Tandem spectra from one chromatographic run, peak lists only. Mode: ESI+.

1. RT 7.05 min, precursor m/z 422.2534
108.0828:5
130.0679:100
131.0710:11
150.0948:5
168.1052:37
169.1087:6
180.1056:26
293.1916:8

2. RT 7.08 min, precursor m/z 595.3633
108.0828:6
131.0844:6
166.0909:9
168.1044:7
180.1059:55
181.1107:10
192.1048:6
303.1752:20
304.1809:8
305.1926:6
344.1792:11
345.1874:57
346.1910:17
470.2757:100
471.2767:23
472.2853:8
593.3795:6
595.3609:54

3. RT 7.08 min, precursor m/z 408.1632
180.1003:6
206.0886:8
235.0892:7
242.1082:7
251.1882:5
255.2139:6
256.1289:32
257.1320:8
263.0877:100
264.0923:19
270.1436:9
281.0984:35
282.1006:9
291.0833:10
309.0931:21
310.0998:6
328.1514:6
330.1677:9

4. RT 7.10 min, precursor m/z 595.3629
126.0919:9
180.1067:100
181.1089:20
273.1871:7
285.1210:8
301.1534:10
303.1740:23
305.1972:14
344.1789:10
345.1882:56
346.1910:12
353.2067:7
453.3278:9
469.2704:10
470.2742:79
471.2793:27
593.3403:8
595.3585:65

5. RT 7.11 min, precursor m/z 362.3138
91.0579:26
107.0871:12
119.0960:10
121.0664:13
149.0596:15
150.1017:10
168.1004:14
173.0962:13
180.1079:14
223.0770:9
226.1066:9
237.1174:9
242.0742:9
268.0403:11
270.2455:100
271.2503:14
317.1322:12
362.3162:73

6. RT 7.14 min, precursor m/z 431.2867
95.0888:5
107.0907:8
108.0952:5
123.1181:5
135.1212:5
159.1211:7
161.1334:5
211.1062:5
213.1655:6
230.1256:7
239.1848:8
251.1793:5
255.2168:7
259.1013:5
273.2237:8
288.1294:5
429.2240:5
431.2874:100

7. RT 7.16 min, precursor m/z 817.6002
147.1204:12
180.1078:29
268.1670:8
305.1895:17
337.2670:11
347.1684:10
355.2711:100
356.2732:19
357.2847:11
373.2821:75
374.2878:13
391.2988:10
393.2653:8
395.2893:9
434.2793:9
504.1929:14
595.3662:14
596.3730:10

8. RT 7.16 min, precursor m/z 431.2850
109.0646:11
157.1036:18
159.1199:13
161.1346:12
163.1145:15
180.1087:22
181.1029:10
204.1367:11
211.1066:10
211.1540:13
232.1240:11
265.1903:10
269.0955:12
270.1923:10
273.2227:14
385.1146:11
415.3324:10
431.2866:100

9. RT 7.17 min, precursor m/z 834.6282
120.0828:25
129.1040:25
235.1319:25
242.1220:24
293.1915:25
299.1017:25
301.1513:36
355.2714:100
356.2732:30
370.2161:50
373.2747:66
374.2843:32
395.2825:30
405.2322:24
426.3331:42
429.2737:24
431.2909:28
595.3557:27

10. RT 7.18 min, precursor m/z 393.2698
105.0766:25
121.0715:22
123.1186:28
147.1220:38
151.0830:32
161.1416:24
168.1044:27
185.1351:30
189.1350:22
213.1707:36
214.1631:23
224.0649:22
231.1552:25
249.0727:40
267.0791:38
333.2419:23
355.2710:45
393.2705:100

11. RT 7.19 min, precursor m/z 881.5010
110.0728:13
180.1088:32
193.0920:11
213.0833:10
255.1542:10
261.1490:10
316.1841:10
370.2182:11
400.2915:10
464.2287:100
465.2324:41
468.2522:11
470.2855:11
589.3132:57
590.3172:32
591.3281:15
756.4221:10
881.5057:27

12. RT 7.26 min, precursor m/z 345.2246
146.0618:37
147.0581:29
161.0739:21
162.0566:11
184.0816:10
185.0760:17
187.0884:15
198.0920:10
199.0926:10
201.0709:14
206.0729:11
207.0777:10
216.0697:13
219.0802:15
284.2088:35
285.2012:100
286.2076:22
345.2216:24

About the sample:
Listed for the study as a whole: Homo sapiens, Rattus norvegicus
Acquired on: maXis
Preparation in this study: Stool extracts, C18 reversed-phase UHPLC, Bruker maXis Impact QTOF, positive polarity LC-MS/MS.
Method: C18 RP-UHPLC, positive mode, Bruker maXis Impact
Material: stool
Study: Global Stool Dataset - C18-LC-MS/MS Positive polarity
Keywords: Stool
Repository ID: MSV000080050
